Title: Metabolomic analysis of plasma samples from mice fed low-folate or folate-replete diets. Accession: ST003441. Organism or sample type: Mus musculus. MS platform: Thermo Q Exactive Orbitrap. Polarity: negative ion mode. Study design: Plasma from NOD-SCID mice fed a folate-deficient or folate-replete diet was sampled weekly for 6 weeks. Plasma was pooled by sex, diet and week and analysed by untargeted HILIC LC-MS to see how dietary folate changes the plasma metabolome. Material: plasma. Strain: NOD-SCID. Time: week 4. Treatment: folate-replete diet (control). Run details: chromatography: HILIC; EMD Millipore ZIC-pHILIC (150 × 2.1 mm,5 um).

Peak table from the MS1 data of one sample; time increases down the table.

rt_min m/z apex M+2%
17.77 107.934 8.0e4 -
17.77 372.894 5.3e4 -
17.77 803.073 5.1e4 -
17.77 825.398 5.1e4 -
17.79 838.397 8.9e4 -
17.81 121.030 3.4e5 -
17.81 966.016 9.4e4 -
17.81 122.962 7.4e4 -
17.81 200.958 6.5e4 -
17.83 767.753 1.3e5 -
17.83 168.962 7.5e4 -
17.85 188.930 2.2e5 -
17.85 91.639 2.0e5 -
17.85 163.994 1.0e5 -
17.87 802.742 3.6e5 -
17.87 122.963 2.4e5 -
17.87 692.786 1.4e5 -
17.87 168.082 1.0e5 -
17.89 970.689 4.7e5 -
17.89 123.971 3.9e5 -
17.89 190.955 3.6e5 -
17.89 134.973 3.5e5 -
17.89 400.896 3.2e5 -
17.89 122.972 2.7e5 -
17.89 825.231 2.3e5 -
17.89 362.892 2.3e5 -
17.89 838.729 2.0e5 -
17.89 229.023 1.8e5 -
17.89 878.214 1.7e5 -
17.89 156.955 1.6e5 -
17.89 82.973 1.2e5 -
17.89 931.195 1.2e5 -
17.89 161.952 7.3e4 -
17.89 79.864 6.2e4 -
17.91 256.927 3.3e5 -
17.91 845.230 3.2e5 -
17.91 792.246 3.1e5 -
17.91 666.283 3.1e5 -
17.91 171.961 2.8e5 -
17.91 303.910 2.4e5 -
17.91 228.948 2.3e5 -
17.91 95.980 2.0e5 -
17.91 343.897 2.0e5 -
17.91 164.978 1.9e5 -
17.91 389.878 1.8e5 -
17.91 580.314 1.7e5 -
17.91 100.002 1.7e5 -
17.91 124.002 1.1e5 -
17.91 73.978 9.7e4 -
17.91 246.898 9.7e4 -
17.93 838.063 3.9e5 -
17.93 296.920 2.6e5 -
17.93 732.096 2.3e5 -
17.93 237.933 2.0e5 -
17.93 402.885 1.9e5 -
17.93 454.353 1.8e5 -
17.93 686.782 1.7e5 -
17.93 103.414 1.5e5 -
17.93 760.759 1.2e5 -
17.93 103.413 1.0e5 -
17.93 824.763 7.9e4 -
17.93 85.752 7.0e4 -
17.93 718.790 5.4e4 -
17.95 91.640 3.7e5 -
17.95 124.972 3.4e5 -
17.95 613.301 3.0e5 -
17.95 270.929 2.9e5 -
17.95 482.872 2.7e5 -
17.95 182.989 2.6e5 -
17.95 654.792 2.5e5 -
17.95 185.972 2.0e5 -
17.95 696.775 1.7e5 -
17.95 898.210 1.4e5 -
17.95 378.887 1.2e5 -
17.95 83.726 9.0e4 -
17.95 72.535 6.9e4 -
17.97 739.262 3.4e5 -
17.97 772.250 2.9e5 -
17.97 294.922 2.5e5 -
17.97 683.443 2.1e5 -
17.97 356.905 1.1e5 -
17.97 76.200 8.5e4 -
17.99 897.710 5.0e5 -
17.99 162.955 4.3e5 -
17.99 334.876 3.6e5 -
17.99 950.693 3.5e5 -
17.99 188.931 3.3e5 -
17.99 789.409 3.3e5 -
17.99 633.297 3.1e5 -
17.99 767.418 2.8e5 -
17.99 873.383 2.5e5 -
17.99 163.015 2.3e5 -
17.99 400.891 2.3e5 -
17.99 79.865 1.6e5 -
17.99 440.830 1.6e5 -
17.99 183.984 1.2e5 -
17.99 372.894 1.1e5 -
17.99 189.008 1.1e5 -
17.99 100.219 1.1e5 -
17.99 180.927 1.0e5 -
